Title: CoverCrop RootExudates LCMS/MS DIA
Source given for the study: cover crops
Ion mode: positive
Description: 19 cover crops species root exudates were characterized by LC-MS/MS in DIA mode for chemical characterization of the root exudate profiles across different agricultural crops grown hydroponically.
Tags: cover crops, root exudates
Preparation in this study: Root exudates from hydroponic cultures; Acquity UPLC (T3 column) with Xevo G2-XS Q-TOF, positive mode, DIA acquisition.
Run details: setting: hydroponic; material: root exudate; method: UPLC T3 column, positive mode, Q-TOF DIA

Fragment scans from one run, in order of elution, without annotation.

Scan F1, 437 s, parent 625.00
84.960 0.05
201.046 0.06
219.187 0.10
221.120 0.04
228.269 0.23
229.272 0.03
236.144 0.09
242.285 0.18
243.288 0.03
254.191 0.05
262.160 0.03
266.190 0.07
268.206 0.07
270.222 0.03
272.237 0.03
274.253 0.03
279.093 0.05
280.206 0.07
282.222 0.06
284.237 0.06
286.253 0.15
294.221 0.03
296.238 0.03
298.253 0.11
300.268 0.03
333.203 0.03
335.220 0.03
431.261 0.09
485.287 1.00
486.290 0.28
487.293 0.04
495.126 0.03
505.335 0.04
511.160 0.04
569.258 0.04
603.279 0.07

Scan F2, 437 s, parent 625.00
84.960 0.05
201.047 0.05
219.187 0.12
221.120 0.03
228.269 0.12
236.143 0.06
242.285 0.13
254.191 0.04
266.191 0.06
268.207 0.06
270.222 0.02
272.238 0.02
274.254 0.03
279.095 0.05
280.206 0.06
282.222 0.06
284.237 0.05
286.253 0.15
287.257 0.02
294.221 0.03
296.237 0.03
298.253 0.11
299.256 0.02
300.268 0.03
333.204 0.03
405.224 0.02
431.260 0.09
485.287 1.00
486.291 0.27
487.292 0.04
495.127 0.07
505.334 0.05
511.157 0.04
569.257 0.02
603.279 0.04
617.315 0.02

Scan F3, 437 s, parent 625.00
84.960 0.06
180.138 0.03
201.047 0.05
207.066 0.02
219.187 0.14
228.269 0.08
236.144 0.05
242.285 0.09
254.190 0.04
266.191 0.08
268.207 0.07
270.221 0.03
272.239 0.03
274.254 0.04
279.094 0.06
280.207 0.08
282.222 0.07
284.237 0.06
286.253 0.17
287.257 0.03
294.222 0.02
296.238 0.03
298.253 0.14
300.268 0.03
333.205 0.03
335.218 0.02
431.261 0.13
432.264 0.02
485.287 1.00
486.291 0.28
487.294 0.04
495.127 0.14
496.131 0.03
505.335 0.07
511.157 0.04
617.314 0.03

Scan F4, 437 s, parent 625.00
84.960 0.07
180.139 0.08
201.047 0.07
219.187 0.17
228.269 0.06
236.144 0.05
242.285 0.06
254.190 0.05
266.191 0.10
268.208 0.10
270.222 0.04
272.238 0.04
274.254 0.05
279.094 0.08
280.206 0.10
282.222 0.08
284.238 0.08
286.253 0.26
287.257 0.05
294.222 0.04
296.238 0.05
298.253 0.20
299.258 0.04
300.269 0.04
320.220 0.03
333.204 0.04
431.261 0.18
432.267 0.03
483.257 0.05
485.287 1.00
486.290 0.27
487.293 0.04
495.126 0.26
496.129 0.05
505.333 0.11
511.156 0.06

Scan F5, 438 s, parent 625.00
84.960 0.12
152.143 0.08
180.139 0.15
201.047 0.11
219.188 0.23
228.269 0.06
236.144 0.06
254.190 0.07
266.192 0.14
268.209 0.16
270.222 0.07
272.239 0.07
274.255 0.09
278.191 0.06
279.094 0.13
280.207 0.17
282.222 0.13
284.237 0.12
286.253 0.44
287.257 0.08
294.221 0.08
296.239 0.07
298.253 0.37
299.258 0.07
300.269 0.07
320.219 0.07
333.205 0.06
431.262 0.36
432.267 0.08
483.257 0.13
485.288 1.00
486.291 0.25
495.127 0.49
496.131 0.11
505.334 0.23
511.158 0.09

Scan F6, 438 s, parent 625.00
84.960 0.24
91.054 0.10
152.144 0.16
180.138 0.31
201.047 0.21
207.066 0.10
219.188 0.27
254.191 0.13
266.190 0.23
268.208 0.29
270.221 0.13
274.254 0.15
279.094 0.23
280.207 0.31
282.222 0.23
284.238 0.21
286.253 0.85
287.256 0.15
294.222 0.11
296.238 0.11
298.253 0.73
299.257 0.12
300.269 0.12
320.221 0.17
333.206 0.11
335.219 0.10
431.262 0.78
432.267 0.14
483.257 0.41
485.287 1.00
486.291 0.25
495.127 0.99
496.130 0.18
505.335 0.55
506.340 0.12
511.157 0.16

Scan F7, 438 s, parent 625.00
84.960 0.27
149.024 0.12
152.143 0.15
180.138 0.29
201.046 0.25
219.186 0.17
254.190 0.11
266.191 0.23
268.207 0.30
270.222 0.14
272.237 0.14
274.254 0.19
279.094 0.27
280.206 0.30
282.222 0.26
284.238 0.24
286.253 1.00
287.257 0.18
294.221 0.14
296.239 0.13
298.253 0.82
299.258 0.16
300.268 0.17
320.218 0.14
333.203 0.13
349.197 0.13
431.261 0.95
432.265 0.18
483.256 0.50
485.287 0.55
486.291 0.12
495.126 0.88
496.130 0.17
505.334 0.80
506.338 0.16
511.157 0.16

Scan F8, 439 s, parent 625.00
84.960 0.27
91.055 0.11
116.107 0.11
152.144 0.11
180.139 0.17
201.047 0.19
254.191 0.12
262.178 0.19
266.191 0.21
268.207 0.27
270.222 0.12
272.238 0.11
274.253 0.16
279.094 0.23
280.207 0.29
282.222 0.23
284.236 0.22
286.253 0.88
287.256 0.17
294.221 0.14
296.237 0.12
298.252 0.68
299.258 0.13
300.268 0.15
310.255 0.10
320.221 0.10
333.204 0.11
335.219 0.12
431.261 1.00
432.265 0.18
483.256 0.41
485.287 0.19
495.126 0.52
505.335 0.87
506.339 0.17
511.158 0.11

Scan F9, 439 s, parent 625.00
84.960 0.25
91.055 0.11
116.108 0.11
135.081 0.09
180.139 0.10
201.047 0.25
210.222 0.11
228.139 0.09
254.190 0.09
262.177 0.31
266.190 0.19
268.206 0.26
270.222 0.11
272.238 0.11
274.255 0.13
279.094 0.24
280.206 0.26
282.222 0.23
284.237 0.22
286.253 0.87
287.257 0.15
288.268 0.09
294.223 0.15
296.239 0.10
298.254 0.64
299.257 0.12
300.268 0.15
310.254 0.10
333.204 0.11
335.219 0.11
431.261 1.00
432.265 0.19
483.256 0.27
495.127 0.27
505.334 0.89
506.338 0.19

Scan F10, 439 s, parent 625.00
84.960 0.22
111.044 0.11
116.108 0.10
130.159 0.11
201.046 0.20
210.222 0.15
228.138 0.09
254.191 0.09
262.178 0.46
266.190 0.16
268.206 0.24
270.221 0.10
272.237 0.10
274.254 0.13
279.094 0.21
280.207 0.27
282.222 0.21
284.238 0.20
286.253 0.78
287.255 0.13
294.221 0.14
296.237 0.08
298.253 0.54
299.256 0.09
300.269 0.13
310.255 0.09
333.203 0.09
357.168 0.11
373.145 0.08
424.172 0.12
431.261 0.90
432.265 0.18
483.256 0.15
495.128 0.10
505.334 1.00
506.339 0.22

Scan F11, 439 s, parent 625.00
84.960 0.20
111.044 0.11
121.029 0.10
130.159 0.13
201.047 0.16
210.223 0.15
256.206 0.08
259.099 0.09
262.178 0.52
263.177 0.10
266.191 0.15
268.206 0.24
270.222 0.11
272.239 0.09
274.254 0.10
279.094 0.17
280.206 0.27
282.222 0.18
284.237 0.17
286.253 0.65
287.258 0.11
294.223 0.13
296.239 0.09
298.253 0.50
299.256 0.08
300.270 0.15
310.256 0.09
333.205 0.09
357.168 0.11
373.144 0.08
424.173 0.22
431.261 0.85
432.265 0.17
505.335 1.00
506.338 0.23
617.313 0.10

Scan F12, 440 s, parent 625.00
84.960 0.17
111.045 0.11
121.029 0.13
130.160 0.11
201.047 0.15
210.223 0.11
256.206 0.09
259.097 0.10
262.177 0.46
263.178 0.09
266.191 0.11
268.206 0.17
270.221 0.09
272.240 0.07
274.253 0.09
278.190 0.08
279.093 0.14
280.206 0.22
282.223 0.16
284.237 0.15
286.253 0.53
287.257 0.09
294.224 0.11
296.238 0.07
298.253 0.42
299.256 0.07
300.269 0.13
333.204 0.08
424.173 0.24
431.261 0.72
432.265 0.14
505.334 1.00
506.339 0.22
569.203 0.08
597.290 0.08
617.314 0.09

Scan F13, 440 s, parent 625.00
84.960 0.14
111.044 0.07
121.028 0.11
130.160 0.07
201.046 0.13
256.207 0.08
259.097 0.10
262.179 0.36
263.180 0.07
266.190 0.10
268.206 0.18
270.223 0.11
272.256 0.13
274.254 0.09
278.190 0.07
279.095 0.12
280.206 0.18
282.221 0.14
284.238 0.13
286.253 0.48
287.257 0.08
294.224 0.10
298.253 0.39
299.257 0.07
300.268 0.18
310.254 0.08
424.173 0.25
425.176 0.06
431.261 0.65
432.265 0.12
505.334 1.00
506.339 0.22
522.303 0.07
569.202 0.08
597.289 0.11
617.314 0.08

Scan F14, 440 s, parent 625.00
84.960 0.14
91.055 0.06
121.028 0.10
201.047 0.13
207.066 0.05
256.207 0.08
259.097 0.07
262.178 0.22
266.191 0.10
268.207 0.20
270.222 0.09
272.256 0.16
274.253 0.08
278.190 0.07
279.094 0.12
280.206 0.16
282.222 0.13
284.238 0.12
286.253 0.43
287.257 0.07
294.223 0.10
296.238 0.06
298.252 0.37
299.257 0.07
300.268 0.21
333.205 0.06
335.219 0.06
424.173 0.20
431.261 0.50
432.265 0.10
505.334 1.00
506.338 0.24
511.158 0.05
522.303 0.07
569.200 0.09
597.288 0.12

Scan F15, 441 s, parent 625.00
84.960 0.12
121.029 0.06
201.047 0.10
207.065 0.06
256.206 0.09
259.097 0.05
262.177 0.13
266.190 0.08
268.206 0.16
270.222 0.10
272.255 0.15
274.254 0.07
279.094 0.12
280.206 0.15
282.222 0.10
284.237 0.10
286.253 0.36
287.257 0.06
294.223 0.09
296.237 0.05
298.253 0.31
299.256 0.05
300.268 0.22
310.253 0.06
333.204 0.05
343.238 0.05
424.173 0.12
425.317 0.06
431.261 0.40
432.265 0.08
505.334 1.00
506.338 0.22
511.160 0.07
522.304 0.07
569.200 0.09
597.288 0.12

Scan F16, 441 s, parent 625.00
84.960 0.10
149.024 0.05
201.047 0.11
207.065 0.06
254.190 0.04
256.206 0.09
262.176 0.06
265.108 0.06
266.191 0.07
268.206 0.16
270.221 0.09
272.257 0.11
274.254 0.06
279.094 0.12
280.206 0.15
282.221 0.09
284.238 0.08
286.253 0.34
287.256 0.05
294.224 0.08
296.236 0.05
298.253 0.29
299.257 0.05
300.268 0.22
333.205 0.05
357.203 0.05
424.174 0.07
425.317 0.06
431.261 0.33
432.266 0.06
505.334 1.00
506.338 0.23
511.158 0.15
522.303 0.06
569.199 0.08
597.289 0.12

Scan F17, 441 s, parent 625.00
84.960 0.09
149.024 0.06
201.047 0.10
207.066 0.08
233.154 0.04
256.206 0.09
265.108 0.09
266.191 0.07
268.206 0.13
270.222 0.09
272.238 0.04
272.258 0.07
274.254 0.07
279.093 0.10
280.206 0.14
282.222 0.10
284.238 0.08
286.253 0.31
287.256 0.05
294.224 0.07
296.239 0.05
298.253 0.27
299.257 0.04
300.268 0.20
333.203 0.06
335.220 0.05
357.205 0.07
425.314 0.04
431.261 0.27
432.265 0.05
505.334 1.00
506.337 0.24
511.158 0.44
512.161 0.11
569.199 0.07
597.289 0.12

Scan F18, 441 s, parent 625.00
84.960 0.09
149.024 0.10
189.056 0.06
201.047 0.09
207.065 0.12
233.154 0.07
254.191 0.05
256.207 0.08
265.107 0.17
266.192 0.08
268.206 0.12
270.222 0.09
274.255 0.07
279.094 0.10
280.206 0.12
282.222 0.09
284.238 0.08
286.253 0.31
287.257 0.05
294.222 0.06
296.239 0.04
297.039 0.05
298.253 0.24
300.269 0.16
333.204 0.06
355.082 0.07
357.203 0.10
431.261 0.22
432.266 0.05
471.165 0.07
505.335 1.00
506.338 0.23
511.157 0.99
512.161 0.24
569.201 0.07
597.290 0.13

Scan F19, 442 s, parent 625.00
84.960 0.05
149.024 0.09
189.055 0.06
201.047 0.05
207.065 0.10
233.154 0.05
256.207 0.04
265.108 0.15
266.191 0.04
268.206 0.06
270.222 0.05
274.255 0.04
279.093 0.05
280.206 0.07
282.222 0.06
284.237 0.04
286.253 0.16
294.222 0.03
297.040 0.06
298.253 0.13
300.269 0.09
333.205 0.03
335.220 0.03
349.145 0.03
355.081 0.07
357.204 0.07
413.125 0.04
431.262 0.10
471.166 0.07
505.335 0.57
506.338 0.13
511.158 1.00
512.161 0.26
513.163 0.04
569.201 0.03
597.290 0.07

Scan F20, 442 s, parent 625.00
84.960 0.04
149.023 0.09
189.055 0.07
201.047 0.04
207.066 0.10
233.154 0.03
256.207 0.03
265.107 0.14
266.191 0.03
268.207 0.04
270.222 0.03
279.095 0.04
280.206 0.04
282.222 0.03
284.238 0.03
286.253 0.11
288.269 0.02
297.040 0.06
298.254 0.08
300.269 0.05
333.204 0.02
355.082 0.08
357.204 0.05
413.124 0.04
431.261 0.06
471.165 0.07
505.335 0.41
506.338 0.09
511.158 1.00
511.386 0.02
512.161 0.26
513.164 0.05
569.201 0.02
597.289 0.04

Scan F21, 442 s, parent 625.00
84.960 0.09
149.024 0.08
189.055 0.06
201.047 0.03
207.066 0.10
265.108 0.14
266.190 0.03
268.207 0.04
270.223 0.02
279.094 0.03
280.207 0.04
282.222 0.03
284.238 0.02
286.254 0.10
288.270 0.02
297.041 0.05
298.254 0.08
300.269 0.05
355.082 0.08
357.204 0.03
413.123 0.03
431.262 0.03
471.166 0.08
505.336 0.36
506.339 0.08
511.159 1.00
512.162 0.24
513.166 0.04
597.291 0.02

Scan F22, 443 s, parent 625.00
84.960 0.03
149.024 0.08
189.055 0.06
201.047 0.03
207.066 0.10
250.159 0.02
262.160 0.02
265.108 0.13
266.190 0.02
268.206 0.04
270.223 0.02
274.255 0.02
279.093 0.03
280.207 0.04
282.222 0.03
284.238 0.03
286.253 0.11
288.268 0.03
297.040 0.06
298.253 0.08
300.269 0.06
355.081 0.07
357.204 0.03
413.123 0.04
431.261 0.03
471.166 0.07
505.335 0.36
506.339 0.09
511.158 1.00
511.387 0.02
512.161 0.25
513.164 0.04
597.289 0.02

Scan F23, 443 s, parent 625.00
84.960 0.04
149.024 0.08
189.055 0.06
201.047 0.04
207.065 0.10
241.051 0.02
250.160 0.04
262.160 0.03
265.108 0.14
266.191 0.03
268.207 0.05
270.222 0.03
272.238 0.02
274.255 0.03
279.093 0.03
280.206 0.05
282.221 0.04
284.238 0.03
286.253 0.12
288.268 0.03
294.222 0.03
297.040 0.05
298.253 0.10
300.269 0.08
333.203 0.02
355.081 0.07
357.205 0.03
413.124 0.03
431.261 0.02
471.166 0.08
505.335 0.46
506.338 0.11
511.157 1.00
512.161 0.25
513.163 0.04
597.289 0.03

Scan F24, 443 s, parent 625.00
84.960 0.06
149.024 0.08
189.056 0.06
201.047 0.06
207.065 0.10
222.129 0.03
241.050 0.07
250.160 0.07
262.160 0.05
265.108 0.14
266.192 0.04
268.207 0.07
270.221 0.04
274.255 0.04
279.094 0.06
280.206 0.07
282.222 0.06
284.237 0.05
286.253 0.18
287.257 0.03
288.268 0.05
294.223 0.04
297.040 0.05
298.253 0.13
300.268 0.10
312.270 0.03
333.204 0.03
355.081 0.07
413.124 0.04
471.165 0.07
505.335 0.66
506.338 0.15
511.158 1.00
512.161 0.25
513.165 0.04
597.290 0.04

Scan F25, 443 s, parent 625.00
84.960 0.10
149.023 0.09
189.055 0.05
201.046 0.09
207.066 0.11
222.127 0.08
241.050 0.14
250.160 0.12
262.159 0.07
265.108 0.14
266.192 0.06
268.206 0.12
270.221 0.06
272.239 0.06
274.255 0.07
279.094 0.08
280.206 0.14
282.222 0.10
284.237 0.09
286.253 0.30
287.257 0.05
288.268 0.05
294.221 0.07
296.237 0.05
298.253 0.23
300.269 0.14
333.204 0.05
355.080 0.06
372.263 0.05
419.107 0.05
471.166 0.07
505.334 0.99
506.338 0.24
511.157 1.00
512.161 0.23
549.359 0.05

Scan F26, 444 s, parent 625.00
84.960 0.11
149.024 0.07
201.047 0.11
207.066 0.11
222.128 0.11
235.136 0.05
241.050 0.16
250.160 0.13
254.211 0.05
262.160 0.06
265.108 0.12
266.190 0.05
268.207 0.13
270.222 0.08
272.238 0.05
274.254 0.07
279.094 0.10
280.206 0.15
282.221 0.10
284.238 0.09
286.254 0.31
287.258 0.05
288.268 0.05
294.223 0.07
296.238 0.05
298.253 0.24
300.269 0.14
333.204 0.05
355.082 0.05
372.263 0.05
419.111 0.05
505.335 1.00
506.339 0.24
511.158 0.79
512.162 0.18
549.361 0.07

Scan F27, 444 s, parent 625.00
84.960 0.12
135.080 0.06
149.024 0.11
189.055 0.06
201.047 0.10
207.065 0.13
222.128 0.16
241.050 0.13
250.158 0.12
254.211 0.08
265.107 0.14
268.206 0.16
270.221 0.07
274.255 0.09
279.093 0.12
280.206 0.15
282.222 0.11
284.237 0.10
286.253 0.35
294.222 0.08
296.239 0.06
297.041 0.06
298.253 0.27
300.269 0.15
333.205 0.06
335.221 0.06
355.082 0.07
372.262 0.06
419.109 0.06
453.243 0.06
471.166 0.06
505.334 1.00
506.338 0.24
511.157 0.94
512.161 0.23
549.360 0.09

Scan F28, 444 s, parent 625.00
84.960 0.07
135.080 0.05
149.024 0.10
189.054 0.06
201.047 0.08
207.066 0.12
222.128 0.13
241.050 0.07
250.159 0.06
254.210 0.05
265.107 0.13
266.189 0.04
268.207 0.11
270.221 0.05
274.254 0.06
279.094 0.08
280.206 0.11
282.221 0.07
284.237 0.06
286.253 0.24
294.221 0.06
297.039 0.05
298.253 0.19
300.269 0.10
355.081 0.07
413.125 0.04
453.116 0.04
453.245 0.05
471.167 0.06
505.334 0.64
506.338 0.15
511.157 1.00
512.161 0.25
513.166 0.05
522.305 0.08
549.360 0.07

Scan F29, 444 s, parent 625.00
84.960 0.05
91.055 0.03
135.080 0.03
149.023 0.08
189.055 0.06
201.047 0.05
207.065 0.11
222.127 0.08
250.160 0.03
265.107 0.13
266.190 0.03
268.206 0.07
270.221 0.03
274.255 0.04
279.094 0.05
280.206 0.07
282.222 0.05
284.237 0.04
286.253 0.15
294.222 0.04
297.040 0.05
298.253 0.12
300.269 0.07
355.082 0.08
413.124 0.04
453.114 0.04
453.247 0.03
471.165 0.07
495.271 0.03
505.334 0.35
506.338 0.09
511.157 1.00
512.161 0.25
513.164 0.04
522.304 0.08
549.360 0.05

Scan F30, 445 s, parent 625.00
84.960 0.04
149.024 0.09
189.055 0.06
201.047 0.03
207.066 0.10
222.127 0.06
250.159 0.02
265.107 0.13
266.191 0.02
268.206 0.05
270.221 0.02
274.254 0.03
279.093 0.03
280.206 0.05
282.222 0.04
284.236 0.03
286.253 0.11
294.222 0.03
297.039 0.06
298.253 0.09
300.269 0.05
353.230 0.03
355.081 0.08
413.123 0.04
453.115 0.04
453.246 0.02
455.278 0.03
471.165 0.06
495.272 0.03
505.335 0.25
506.338 0.05
511.157 1.00
512.161 0.25
513.164 0.04
522.304 0.07
549.361 0.04

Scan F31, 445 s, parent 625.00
84.960 0.04
149.023 0.08
189.055 0.06
201.047 0.03
207.066 0.10
222.128 0.05
265.107 0.12
266.191 0.02
268.206 0.04
270.222 0.02
274.254 0.02
279.093 0.03
280.207 0.05
282.222 0.03
284.238 0.03
286.254 0.10
294.222 0.02
297.040 0.05
298.253 0.08
300.268 0.06
353.230 0.03
355.081 0.08
413.123 0.04
453.115 0.05
455.279 0.03
471.165 0.07
495.271 0.03
505.335 0.18
506.337 0.04
511.158 1.00
511.386 0.02
512.162 0.25
513.164 0.04
522.303 0.06
549.360 0.04

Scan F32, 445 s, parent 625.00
84.960 0.04
149.024 0.08
189.055 0.06
201.047 0.04
207.065 0.09
222.129 0.04
256.207 0.02
265.107 0.12
266.191 0.02
268.206 0.04
279.093 0.04
280.206 0.04
282.222 0.03
284.237 0.03
286.253 0.10
287.258 0.02
294.222 0.03
297.040 0.06
298.253 0.08
300.269 0.07
312.269 0.02
353.230 0.02
355.082 0.08
413.123 0.04
453.115 0.05
455.279 0.03
471.165 0.06
495.272 0.02
505.334 0.15
506.337 0.03
511.157 1.00
511.386 0.02
512.161 0.25
513.164 0.04
522.304 0.05
549.360 0.04

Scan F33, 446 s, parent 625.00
84.960 0.04
149.023 0.08
189.055 0.05
201.047 0.03
207.065 0.10
222.128 0.03
256.207 0.03
265.108 0.12
266.191 0.03
268.206 0.04
279.094 0.04
280.206 0.05
282.222 0.04
284.238 0.03
286.253 0.11
287.257 0.02
288.269 0.02
294.223 0.03
297.039 0.05
298.253 0.09
300.269 0.09
312.269 0.02
333.204 0.02
335.219 0.02
355.081 0.08
413.124 0.04
429.190 0.03
453.116 0.04
471.166 0.06
505.334 0.14
506.338 0.03
511.157 1.00
512.161 0.25
513.164 0.05
522.303 0.03
549.360 0.04

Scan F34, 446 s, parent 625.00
84.960 0.05
149.024 0.09
189.055 0.05
201.046 0.05
207.065 0.09
222.128 0.03
256.206 0.04
265.107 0.11
266.190 0.04
268.207 0.06
274.254 0.03
279.093 0.05
280.206 0.06
282.221 0.05
284.237 0.04
286.253 0.16
288.268 0.03
294.222 0.04
296.237 0.03
297.040 0.05
298.253 0.13
300.268 0.10
312.269 0.03
335.220 0.03
355.081 0.07
413.124 0.04
429.188 0.05
453.115 0.04
471.165 0.06
505.334 0.15
506.338 0.03
511.157 1.00
512.161 0.25
513.165 0.04
522.304 0.03
549.360 0.07

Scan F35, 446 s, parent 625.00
84.960 0.07
135.081 0.04
149.024 0.10
189.055 0.05
201.047 0.08
207.066 0.12
256.206 0.07
265.107 0.12
266.191 0.06
268.207 0.08
270.222 0.04
274.254 0.05
279.094 0.07
280.206 0.08
282.222 0.07
284.237 0.07
286.253 0.24
287.257 0.05
288.269 0.05
294.222 0.06
296.239 0.04
297.040 0.05
298.254 0.19
300.268 0.12
312.268 0.04
333.203 0.04
335.219 0.04
355.081 0.07
429.188 0.11
471.165 0.06
505.334 0.19
506.337 0.04
511.157 1.00
512.161 0.25
513.165 0.04
549.361 0.10

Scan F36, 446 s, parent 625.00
84.960 0.11
135.081 0.07
149.023 0.11
189.056 0.05
201.047 0.13
207.065 0.13
229.047 0.05
252.175 0.06
256.206 0.11
265.107 0.12
266.191 0.09
268.206 0.12
270.223 0.07
274.255 0.06
279.094 0.11
280.206 0.14
282.222 0.12
284.237 0.10
286.253 0.35
287.257 0.06
288.267 0.07
294.221 0.08
296.239 0.07
298.254 0.27
300.269 0.18
310.254 0.05
312.270 0.06
333.202 0.07
335.220 0.07
353.229 0.05
355.081 0.06
429.189 0.20
505.335 0.23
511.157 1.00
512.161 0.24
549.360 0.15

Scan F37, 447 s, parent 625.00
84.960 0.18
91.055 0.08
135.081 0.14
149.024 0.12
201.047 0.16
207.066 0.16
229.048 0.08
252.175 0.11
256.207 0.13
265.108 0.14
266.191 0.11
268.206 0.15
270.222 0.11
274.253 0.10
279.094 0.15
280.206 0.20
282.222 0.15
284.237 0.13
286.253 0.48
287.257 0.08
288.269 0.12
294.222 0.11
296.238 0.08
298.253 0.38
300.268 0.25
310.254 0.09
312.269 0.09
333.167 0.09
335.220 0.10
353.231 0.09
429.189 0.29
505.335 0.24
511.158 1.00
512.162 0.25
549.360 0.20
562.418 0.09

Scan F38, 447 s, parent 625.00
84.960 0.18
91.054 0.08
135.081 0.16
149.024 0.15
201.047 0.20
207.065 0.16
209.118 0.10
252.175 0.15
256.207 0.12
262.159 0.11
265.107 0.14
266.190 0.11
268.207 0.16
270.222 0.15
274.253 0.10
279.095 0.19
280.206 0.21
282.222 0.16
284.237 0.14
286.253 0.46
288.269 0.14
294.222 0.13
296.237 0.10
298.253 0.41
300.268 0.26
312.267 0.10
333.167 0.13
333.205 0.08
335.219 0.11
353.230 0.11
429.189 0.25
505.334 0.22
511.158 1.00
512.161 0.23
549.359 0.20
562.420 0.18

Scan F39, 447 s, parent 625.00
84.960 0.17
135.081 0.14
149.023 0.15
201.046 0.15
207.065 0.16
209.117 0.10
222.128 0.08
252.175 0.18
256.206 0.09
262.160 0.10
265.107 0.14
266.190 0.10
268.206 0.14
270.222 0.12
274.254 0.08
279.094 0.15
280.206 0.19
282.221 0.15
284.238 0.13
286.253 0.41
288.269 0.15
294.222 0.14
296.238 0.10
298.253 0.38
300.267 0.26
312.269 0.10
333.168 0.12
335.219 0.09
353.230 0.11
429.189 0.16
443.232 0.09
505.335 0.16
511.157 1.00
512.161 0.25
549.361 0.17
562.419 0.22

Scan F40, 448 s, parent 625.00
84.960 0.15
95.086 0.07
135.081 0.12
149.024 0.12
201.047 0.14
207.066 0.13
222.128 0.08
252.175 0.18
262.159 0.09
265.107 0.15
266.190 0.09
268.206 0.14
270.222 0.13
277.179 0.09
279.094 0.12
280.207 0.17
282.221 0.14
284.239 0.13
286.253 0.34
287.257 0.07
288.269 0.12
294.223 0.12
298.253 0.34
300.269 0.25
312.268 0.09
333.167 0.07
335.219 0.09
353.230 0.09
355.082 0.08
429.189 0.09
443.233 0.18
505.333 0.12
511.158 1.00
512.161 0.23
549.361 0.14
562.419 0.20
